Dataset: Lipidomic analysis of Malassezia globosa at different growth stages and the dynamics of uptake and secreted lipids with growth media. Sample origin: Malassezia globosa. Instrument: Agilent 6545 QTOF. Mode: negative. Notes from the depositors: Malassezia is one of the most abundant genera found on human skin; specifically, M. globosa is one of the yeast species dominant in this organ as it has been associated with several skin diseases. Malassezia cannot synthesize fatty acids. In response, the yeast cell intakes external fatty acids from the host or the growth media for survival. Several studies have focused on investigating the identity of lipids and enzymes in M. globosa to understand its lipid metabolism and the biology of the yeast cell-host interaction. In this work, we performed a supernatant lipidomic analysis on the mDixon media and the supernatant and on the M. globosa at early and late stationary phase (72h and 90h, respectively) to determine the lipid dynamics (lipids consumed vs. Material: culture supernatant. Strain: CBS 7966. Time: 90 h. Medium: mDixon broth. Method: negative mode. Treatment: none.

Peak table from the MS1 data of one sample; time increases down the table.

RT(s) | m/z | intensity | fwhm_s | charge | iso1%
1236 | 260.008 | 1.1e3 | 5 | - | -
1236 | 233.009 | 1.9e3 | 10 | - | -
1236 | 218.053 | 1.7e3 | 6 | - | -
1236 | 429.267 | 1.1e3 | 8 | - | -
1236 | 105.017 | 1.7e3 | 7 | - | -
1237 | 219.049 | 2.2e3 | 10 | - | -
1237 | 947.197 | 1.2e3 | 5 | - | -
1237 | 186.007 | 2.0e3 | 10 | - | -
1238 | 232.013 | 1.7e3 | 12 | - | -
1240 | 415.322 | 1.1e3 | 3 | - | -
1240 | 165.001 | 1.0e3 | 2 | - | -
1240 | 415.308 | 1.3e3 | 3 | - | -
1241 | 142.925 | 1.0e3 | 14 | - | -
1242 | 157.015 | 1.2e3 | 7 | - | -
1243 | 543.318 | 1.4e3 | 15 | - | -
1247 | 313.078 | 1.3e3 | 3 | - | -
1248 | 190.019 | 1.3e3 | 4 | - | -
1248 | 163.003 | 1.3e3 | 4 | - | -
1249 | 104.997 | 2.0e3 | 6 | - | -
1249 | 218.031 | 1.0e3 | 12 | - | -
1250 | 501.307 | 1.1e3 | 15 | - | -
1250 | 265.148 | 1.4e3 | 5 | - | -
1251 | 326.189 | 1.1e3 | 2 | - | -
1252 | 112.006 | 1.3e3 | 4 | - | -
1253 | 206.014 | 1.1e3 | 3 | - | -
1253 | 105.017 | 1.1e3 | 2 | - | -
1254 | 453.291 | 1.0e3 | 14 | - | -
1255 | 157.012 | 1.1e3 | 5 | - | -
1257 | 144.052 | 1.1e3 | 5 | - | -
1258 | 429.304 | 1.6e3 | 9 | - | -
1258 | 223.030 | 9.9e2 | 4 | - | -
1258 | 207.010 | 1.1e3 | 4 | - | -
1259 | 255.233 | 1.0e3 | 6 | - | -
1259 | 234.026 | 1.2e3 | 3 | - | -
1260 | 143.901 | 2.0e3 | 26 | - | -
1262 | 1597.379 | 1.8e3 | 5 | 1 | 138
1263 | 335.013 | 1.1e3 | 5 | - | -
1265 | 532.319 | 1.0e3 | 4 | - | -
1265 | 416.326 | 1.4e3 | 9 | - | -
1265 | 118.997 | 1.5e3 | 8 | - | -
1265 | 248.968 | 1.0e3 | 3 | - | -
1266 | 204.997 | 1.1e3 | 2 | - | -
1267 | 157.013 | 1.3e3 | 17 | - | -
1267 | 309.174 | 1.0e3 | 3 | - | -
1268 | 490.318 | 1.1e3 | 14 | - | -
1268 | 170.833 | 1.0e3 | 5 | - | -
1268 | 1453.333 | 1.2e3 | 2 | - | -
1268 | 462.313 | 1.1e3 | 3 | - | -
1269 | 203.016 | 1.9e3 | 19 | - | -
1269 | 415.320 | 1.7e3 | 29 | - | -
1269 | 825.630 | 1.3e3 | 24 | - | -
1269 | 240.061 | 1.2e3 | 5 | - | -
1269 | 371.066 | 1.1e3 | 2 | - | -
1269 | 517.323 | 1.0e3 | 2 | - | -
1269 | 313.080 | 2.3e3 | 6 | - | -
1269 | 1453.338 | 2.2e3 | 4 | 1 | 123
1269 | 190.020 | 1.2e3 | 3 | - | -
1269 | 1458.335 | 1.1e3 | 5 | 1 | 55
1270 | 530.321 | 1.6e3 | 12 | - | -
1270 | 297.048 | 2.0e3 | 5 | - | -
1270 | 1760.413 | 1.2e3 | 5 | 1 | 119
1270 | 1457.336 | 2.1e3 | 5 | - | -
1270 | 487.355 | 1.6e3 | 5 | - | -
1271 | 461.311 | 2.8e3 | 34 | - | -
1271 | 1567.334 | 1.4e3 | 6 | 1 | 139
1272 | 517.321 | 1.5e3 | 11 | - | -
1272 | 145.049 | 1.3e3 | 3 | - | -
1272 | 162.007 | 1.2e3 | 6 | - | -
1273 | 139.007 | 1.6e3 | 8 | - | -
1273 | 415.317 | 1.5e3 | 2 | - | -
1274 | 205.052 | 1.3e3 | 5 | - | -
1275 | 461.331 | 1.5e3 | 22 | - | -
1275 | 235.023 | 1.2e3 | 5 | - | -
1275 | 104.997 | 2.0e3 | 2 | - | -
1275 | 513.328 | 1.3e3 | 8 | - | -
1275 | 490.311 | 1.0e3 | 3 | - | -
1276 | 557.369 | 1.4e3 | 8 | - | -
1276 | 531.318 | 1.9e3 | 18 | - | -
1276 | 218.928 | 1.1e3 | 11 | - | -
1276 | 146.012 | 1.5e3 | 5 | - | -
1277 | 429.306 | 1.3e3 | 4 | - | -
1277 | 415.314 | 1.2e3 | 4 | - | -
1279 | 175.003 | 2.0e3 | 2 | - | -
1280 | 144.053 | 1.1e3 | 4 | - | -
1280 | 458.318 | 1.8e3 | 2 | - | -
1281 | 1439.192 | 1.6e3 | 5 | 1 | 134
1281 | 399.311 | 1.0e3 | 4 | - | -
1281 | 187.004 | 2.7e3 | 11 | - | -
1281 | 458.309 | 2.3e3 | 4 | - | -
1281 | 1499.158 | 1.5e3 | 6 | 1 | 125
1281 | 371.067 | 1.4e3 | 3 | - | -
1281 | 1503.157 | 1.3e3 | 5 | - | -
1281 | 313.079 | 1.3e3 | 9 | - | -
1281 | 501.363 | 1.2e3 | 5 | - | -
1281 | 104.021 | 1.2e3 | 6 | - | -
1281 | 260.007 | 1.1e3 | 7 | - | -
1281 | 239.060 | 3.1e3 | 5 | - | -
1281 | 218.053 | 2.0e3 | 7 | - | -
1281 | 453.291 | 1.6e3 | 7 | - | -
1281 | 290.055 | 1.6e3 | 5 | - | -
1281 | 297.048 | 1.5e3 | 4 | - | -
1281 | 509.318 | 1.5e3 | 4 | - | -
1281 | 413.309 | 1.4e3 | 5 | - | -
1281 | 114.005 | 1.3e3 | 3 | - | -
1281 | 112.007 | 1.2e3 | 5 | - | -
1281 | 471.333 | 1.0e3 | 3 | - | -
1281 | 414.310 | 1.0e3 | 4 | - | -
1282 | 165.041 | 2.5e3 | 5 | - | -
1282 | 204.001 | 2.4e3 | 5 | - | -
1282 | 456.303 | 2.1e3 | 4 | - | -
1282 | 1278.102 | 1.4e3 | 3 | 1 | 66
1282 | 274.060 | 1.2e3 | 5 | - | -
1282 | 105.017 | 2.0e3 | 5 | - | -
1282 | 428.273 | 1.8e3 | 2 | - | -
1282 | 275.057 | 1.6e3 | 5 | - | -
1282 | 1454.338 | 1.4e3 | 3 | - | -
1282 | 527.450 | 1.4e3 | 4 | - | -
1282 | 1561.125 | 1.3e3 | 4 | 1 | 82
1282 | 1504.155 | 1.0e3 | 5 | 1 | 65
1282 | 219.049 | 3.0e3 | 11 | - | -
1282 | 565.380 | 2.8e3 | 5 | 1 | 49
1282 | 115.002 | 1.6e3 | 5 | - | -
1282 | 418.326 | 1.4e3 | 6 | - | -
1283 | 291.052 | 1.7e3 | 7 | - | -
1283 | 261.004 | 1.6e3 | 6 | - | -
1283 | 416.325 | 1.7e3 | 5 | - | -
1283 | 191.001 | 1.7e3 | 4 | - | -
1283 | 769.622 | 1.4e3 | 5 | 1 | 40
1283 | 156.014 | 1.2e3 | 7 | - | -
1283 | 233.009 | 2.5e3 | 6 | - | -
1283 | 813.601 | 1.1e3 | 13 | 1 | 59
1284 | 232.013 | 2.0e3 | 7 | - | -
1284 | 446.320 | 1.6e3 | 6 | - | -
1284 | 186.007 | 2.3e3 | 10 | - | -
1285 | 783.565 | 1.0e3 | 17 | - | -
1286 | 415.310 | 1.6e3 | 7 | - | -
1286 | 247.062 | 1.1e3 | 10 | - | -
1287 | 709.648 | 1.0e3 | 2 | - | -
1288 | 104.001 | 1.2e3 | 2 | - | -
1288 | 501.307 | 1.0e3 | 10 | - | -
1289 | 133.009 | 1.5e3 | 2 | - | -
1292 | 157.015 | 1.0e3 | 4 | - | -
1293 | 1176.782 | 1.1e3 | 33 | - | -
1295 | 157.012 | 1.5e3 | 3 | - | -
1297 | 1671.400 | 2.0e3 | 4 | 1 | 125
1298 | 103.002 | 2.4e3 | 25 | - | -
1300 | 955.970 | 1.6e3 | 2 | - | -
1300 | 146.012 | 1.3e3 | 3 | - | -
1300 | 240.060 | 1.2e3 | 4 | - | -
1301 | 165.041 | 2.3e3 | 5 | - | -
1301 | 313.079 | 2.2e3 | 5 | 1 | 29
1301 | 557.369 | 1.0e3 | 10 | - | -
1301 | 162.007 | 1.0e3 | 10 | - | -
1301 | 1836.434 | 1.0e3 | 5 | 1 | 79
1303 | 516.324 | 2.1e3 | 20 | - | -
1304 | 139.007 | 1.3e3 | 12 | - | -
1304 | 461.330 | 1.0e3 | 2 | 1 | 35
1305 | 501.308 | 1.3e3 | 2 | - | -
1306 | 207.010 | 1.0e3 | 5 | - | -
1306 | 826.631 | 1.0e3 | 4 | - | -
1306 | 490.315 | 1.1e3 | 11 | - | -
1308 | 223.029 | 2.2e3 | 7 | - | -
1308 | 531.318 | 2.0e3 | 17 | - | -
1309 | 1527.356 | 2.4e3 | 5 | 1 | 129
1309 | 1641.349 | 1.7e3 | 5 | 1 | 137
1309 | 147.009 | 1.7e3 | 1 | - | -
1309 | 118.996 | 1.1e3 | 14 | - | -
1310 | 297.048 | 1.5e3 | 7 | - | -
1310 | 1532.357 | 1.3e3 | 5 | - | -
1310 | 825.630 | 1.3e3 | 12 | - | -
1311 | 235.023 | 1.0e3 | 7 | - | -
1312 | 340.204 | 1.1e3 | 4 | - | -
1312 | 163.003 | 1.1e3 | 13 | - | -
1312 | 190.019 | 1.1e3 | 11 | - | -
1313 | 755.625 | 1.7e3 | 21 | - | -
1314 | 513.329 | 1.1e3 | 11 | - | -
1314 | 843.748 | 1.5e3 | 5 | 1 | 68
1315 | 559.324 | 1.3e3 | 3 | 1 | 39
1315 | 102.005 | 1.9e3 | 4 | - | -
1315 | 747.618 | 1.1e3 | 7 | - | -
1316 | 514.326 | 2.8e3 | 25 | - | -
1316 | 142.925 | 1.0e3 | 3 | - | -
1317 | 235.022 | 1.0e3 | 2 | - | -
1319 | 558.335 | 1.1e3 | 3 | - | -
1321 | 112.007 | 1.1e3 | 7 | - | -
1322 | 413.309 | 1.7e3 | 7 | - | -
1322 | 157.013 | 1.5e3 | 20 | - | -
1322 | 291.051 | 2.6e3 | 5 | - | -
1322 | 487.363 | 1.7e3 | 11 | 1 | 37
1322 | 509.317 | 1.6e3 | 7 | - | -
1322 | 201.056 | 1.4e3 | 5 | - | -
1322 | 769.622 | 1.2e3 | 8 | - | -
1323 | 458.316 | 2.6e3 | 2 | - | -
1323 | 232.012 | 2.3e3 | 9 | - | -
1323 | 418.326 | 1.9e3 | 6 | - | -
1323 | 444.321 | 1.4e3 | 8 | - | -
1323 | 297.047 | 2.7e3 | 4 | - | -
1323 | 527.449 | 2.1e3 | 6 | - | -
1323 | 1782.179 | 1.6e3 | 5 | - | -
1323 | 1501.158 | 1.6e3 | 7 | 1 | 79
1323 | 461.330 | 1.5e3 | 7 | - | -
1323 | 1443.190 | 1.2e3 | 6 | - | -
1323 | 1725.212 | 1.2e3 | 7 | - | -
1323 | 501.362 | 3.1e3 | 5 | 1 | 30
1323 | 187.003 | 2.5e3 | 10 | - | -
1323 | 290.055 | 2.4e3 | 6 | - | -
1323 | 500.365 | 1.8e3 | 4 | - | -
1323 | 1527.355 | 1.5e3 | 5 | 1 | 134
1323 | 399.312 | 1.3e3 | 9 | - | -
1323 | 1277.103 | 1.1e3 | 6 | - | -
1323 | 431.301 | 1.0e3 | 6 | - | -
1324 | 233.009 | 2.9e3 | 7 | - | -
1324 | 474.316 | 2.0e3 | 12 | - | -
1324 | 453.290 | 1.9e3 | 7 | - | -
1324 | 191.000 | 1.8e3 | 5 | - | -
1324 | 1784.179 | 1.7e3 | 6 | 1 | 99
1324 | 1439.191 | 1.2e3 | 7 | 1 | 139
1324 | 1845.146 | 1.2e3 | 6 | 1 | 67
1324 | 1499.159 | 1.1e3 | 5 | - | -
1324 | 1455.335 | 1.0e3 | 5 | 1 | 68
1324 | 115.002 | 1.8e3 | 11 | - | -
1324 | 275.056 | 1.4e3 | 7 | - | -
1324 | 128.002 | 1.1e3 | 12 | - | -
1324 | 260.008 | 1.1e3 | 9 | - | -
1324 | 607.460 | 1.1e3 | 7 | - | -
1324 | 428.272 | 3.1e3 | 5 | - | -
1324 | 371.067 | 2.2e3 | 4 | - | -
1324 | 205.052 | 1.6e3 | 4 | - | -
1324 | 529.463 | 1.5e3 | 4 | 1 | 42
1324 | 1278.103 | 1.2e3 | 6 | 1 | 113
1324 | 813.601 | 1.1e3 | 14 | - | -
1325 | 202.999 | 1.5e3 | 9 | - | -
1325 | 1503.156 | 1.0e3 | 7 | - | -
1325 | 165.041 | 3.1e3 | 12 | - | -
1325 | 458.318 | 2.7e3 | 2 | - | -
1325 | 186.007 | 2.2e3 | 9 | - | -
1325 | 472.316 | 2.1e3 | 7 | - | -
1325 | 1500.158 | 1.3e3 | 6 | - | -
1325 | 460.333 | 1.3e3 | 6 | - | -
1325 | 1843.149 | 1.2e3 | 6 | 1 | 127
1325 | 218.053 | 2.5e3 | 7 | - | -
1325 | 415.307 | 1.8e3 | 2 | - | -
1325 | 261.004 | 1.6e3 | 4 | - | -
1325 | 1724.214 | 1.4e3 | 7 | - | -
1325 | 1562.123 | 1.4e3 | 4 | 1 | 75
1325 | 313.218 | 1.4e3 | 5 | - | -
1325 | 1787.175 | 1.1e3 | 7 | - | -
1326 | 105.017 | 2.1e3 | 8 | - | -
1326 | 1783.180 | 1.9e3 | 6 | - | -
1326 | 446.320 | 1.9e3 | 6 | - | -
1326 | 416.325 | 1.9e3 | 9 | - | -
1326 | 145.049 | 1.8e3 | 8 | - | -
1326 | 104.021 | 1.5e3 | 2 | - | -
1326 | 399.293 | 1.3e3 | 6 | - | -
1326 | 144.052 | 1.3e3 | 10 | - | -
1327 | 415.320 | 2.0e3 | 11 | - | -
1327 | 414.311 | 1.3e3 | 5 | - | -
1327 | 257.937 | 1.3e3 | 11 | - | -
1327 | 274.060 | 1.2e3 | 8 | - | -
1327 | 265.052 | 1.0e3 | 6 | - | -
1327 | 114.005 | 1.0e3 | 8 | - | -
1327 | 113.003 | 1.7e3 | 7 | - | -
1327 | 128.998 | 1.5e3 | 11 | - | -
1327 | 177.000 | 1.1e3 | 3 | - | -
1329 | 132.868 | 1.1e3 | 2 | - | -
1330 | 1909.456 | 1.0e3 | 4 | - | -
1330 | 240.060 | 1.2e3 | 3 | - | -
1331 | 313.079 | 2.5e3 | 5 | 1 | 30
1331 | 1745.418 | 1.5e3 | 5 | 1 | 161
1333 | 543.317 | 1.3e3 | 10 | - | -
1336 | 783.565 | 1.2e3 | 5 | - | -
1336 | 462.313 | 1.2e3 | 5 | - | -
1337 | 381.233 | 1.1e3 | 3 | - | -
1340 | 142.925 | 1.2e3 | 8 | - | -
1340 | 204.001 | 1.2e3 | 4 | - | -
1340 | 218.928 | 1.1e3 | 7 | - | -
1341 | 531.318 | 1.9e3 | 26 | - | -
1342 | 415.322 | 1.5e3 | 3 | - | -
1343 | 461.330 | 1.1e3 | 3 | - | -
1343 | 1717.369 | 1.9e3 | 6 | 1 | 124
1343 | 1715.368 | 1.7e3 | 5 | - | -
1344 | 297.048 | 1.5e3 | 6 | - | -
1344 | 1601.375 | 2.0e3 | 5 | 1 | 157
1345 | 514.326 | 3.0e3 | 29 | - | -
1345 | 1716.369 | 2.1e3 | 6 | - | -
1345 | 513.328 | 1.3e3 | 5 | - | -
1346 | 134.894 | 1.3e3 | 6 | - | -
1348 | 414.312 | 1.0e3 | 6 | - | -
1348 | 428.308 | 1.0e3 | 8 | - | -
1352 | 297.154 | 1.1e3 | 11 | - | -
1352 | 115.001 | 1.0e3 | 7 | - | -
1352 | 326.189 | 1.4e3 | 12 | - | -
1352 | 500.311 | 1.1e3 | 9 | - | -
1353 | 118.996 | 1.8e3 | 2 | - | -
1353 | 825.630 | 1.1e3 | 19 | - | -
1354 | 190.019 | 1.3e3 | 7 | - | -
1356 | 501.308 | 1.2e3 | 9 | - | -
1357 | 114.005 | 1.2e3 | 3 | - | -
1358 | 1094.233 | 9.9e2 | 5 | 2 | 71
1358 | 340.205 | 1.0e3 | 8 | - | -
1359 | 202.019 | 1.4e3 | 4 | - | -
1359 | 149.009 | 1.1e3 | 11 | - | -
1360 | 240.061 | 1.7e3 | 6 | - | -
1360 | 1723.212 | 1.3e3 | 8 | - | -
1360 | 1844.146 | 1.3e3 | 9 | - | -
1360 | 202.998 | 1.2e3 | 7 | - | -
1361 | 501.362 | 3.1e3 | 7 | - | -
1361 | 500.365 | 1.8e3 | 6 | - | -
1361 | 241.058 | 1.2e3 | 3 | - | -
1361 | 224.029 | 1.2e3 | 8 | - | -
1361 | 1915.478 | 1.1e3 | 7 | 1 | 81
1361 | 462.324 | 1.0e3 | 2 | - | -
1361 | 186.007 | 2.5e3 | 8 | - | -
1361 | 1500.158 | 9.9e2 | 8 | 1 | 105
1361 | 1819.438 | 2.9e3 | 4 | 1 | 139
1361 | 233.009 | 2.6e3 | 8 | - | -
1361 | 566.383 | 2.2e3 | 7 | 1 | 46
1361 | 509.317 | 1.9e3 | 8 | - | -
1361 | 313.218 | 1.7e3 | 4 | - | -
1361 | 1724.213 | 1.4e3 | 8 | 1 | 92
1361 | 713.622 | 1.3e3 | 5 | - | -
1361 | 129.001 | 1.1e3 | 3 | - | -
1361 | 203.001 | 1.1e3 | 4 | - | -
1361 | 1791.452 | 9.9e2 | 5 | 1 | 136
1362 | 187.003 | 2.9e3 | 11 | - | -
1362 | 474.316 | 2.4e3 | 13 | 1 | 36
1362 | 145.049 | 2.2e3 | 7 | - | -
1362 | 1601.374 | 1.4e3 | 6 | 1 | 135
1362 | 1845.144 | 1.2e3 | 9 | - | -
1362 | 502.365 | 1.2e3 | 7 | - | -
1362 | 1791.433 | 1.1e3 | 4 | 1 | 122
1362 | 1833.486 | 1.1e3 | 4 | 1 | 162
1362 | 191.000 | 1.8e3 | 7 | - | -
1362 | 261.004 | 1.8e3 | 7 | - | -
1362 | 487.364 | 1.6e3 | 5 | 1 | 50
1362 | 399.312 | 1.5e3 | 9 | - | -
1362 | 399.294 | 1.2e3 | 7 | - | -
1362 | 1753.441 | 1.0e3 | 3 | - | -
1362 | 529.464 | 1.9e3 | 5 | 1 | 55
1362 | 232.013 | 1.6e3 | 11 | - | -
1362 | 275.057 | 1.5e3 | 7 | - | -
1362 | 144.053 | 1.4e3 | 3 | - | -
1362 | 431.301 | 1.4e3 | 6 | - | -
1362 | 201.056 | 1.3e3 | 10 | - | -
1362 | 203.016 | 1.2e3 | 16 | - | -
1362 | 1786.179 | 1.1e3 | 8 | - | -
1362 | 1530.354 | 1.0e3 | 7 | 1 | 82
1363 | 105.017 | 2.7e3 | 8 | - | -
1363 | 447.314 | 2.0e3 | 10 | - | -
1363 | 413.309 | 2.0e3 | 10 | - | -
1363 | 115.001 | 1.9e3 | 11 | - | -
1363 | 527.449 | 1.9e3 | 8 | - | -
1363 | 289.058 | 1.3e3 | 6 | - | -
1363 | 104.021 | 1.3e3 | 6 | - | -
1363 | 104.001 | 1.1e3 | 9 | - | -
1363 | 453.291 | 2.0e3 | 9 | - | -
1363 | 607.459 | 1.3e3 | 5 | 1 | 50
1363 | 1528.357 | 1.0e3 | 6 | - | -
1363 | 430.271 | 2.9e3 | 7 | - | -
1363 | 157.014 | 1.3e3 | 6 | - | -
1363 | 1785.179 | 1.3e3 | 8 | - | -
1363 | 247.061 | 1.2e3 | 7 | - | -
1363 | 260.008 | 1.2e3 | 8 | - | -
1363 | 265.052 | 1.2e3 | 5 | - | -
1363 | 313.182 | 1.0e3 | 5 | - | -
1363 | 305.048 | 1.0e3 | 12 | - | -
1364 | 1783.181 | 1.6e3 | 8 | - | -
1364 | 543.444 | 1.0e3 | 5 | - | -
1364 | 371.067 | 2.0e3 | 6 | - | -
1364 | 764.602 | 1.4e3 | 6 | - | -
1364 | 274.060 | 1.4e3 | 9 | - | -
1364 | 129.021 | 1.3e3 | 5 | - | -
1364 | 117.000 | 1.0e3 | 6 | - | -
1364 | 1843.147 | 1.5e3 | 7 | - | -
1364 | 995.879 | 1.4e3 | 6 | - | -
1364 | 1278.103 | 1.0e3 | 7 | 1 | 116
1365 | 418.326 | 1.7e3 | 9 | - | -
1365 | 1784.180 | 1.5e3 | 10 | - | -
1365 | 475.312 | 1.0e3 | 6 | - | -
1365 | 114.005 | 1.0e3 | 6 | - | -
1365 | 510.320 | 1.1e3 | 7 | - | -
1365 | 460.316 | 3.0e3 | 11 | - | -
1365 | 113.003 | 2.0e3 | 3 | - | -
1365 | 412.313 | 1.2e3 | 8 | - | -
1365 | 448.317 | 1.1e3 | 8 | - | -
1366 | 461.331 | 2.0e3 | 9 | - | -
1366 | 201.022 | 1.0e3 | 4 | - | -
1366 | 414.311 | 1.3e3 | 12 | - | -
1366 | 304.052 | 1.1e3 | 8 | - | -
1366 | 132.868 | 1.4e3 | 8 | - | -
1366 | 128.001 | 1.3e3 | 8 | - | -
1367 | 446.320 | 1.7e3 | 11 | - | -
1367 | 996.883 | 1.2e3 | 6 | - | -
1367 | 462.331 | 9.9e2 | 2 | - | -
1367 | 444.322 | 1.3e3 | 12 | - | -
1367 | 231.014 | 9.9e2 | 7 | - | -
1368 | 128.998 | 1.7e3 | 10 | - | -
1368 | 769.622 | 1.3e3 | 8 | - | -
1368 | 118.899 | 1.0e3 | 4 | - | -
1368 | 415.320 | 1.9e3 | 9 | - | -
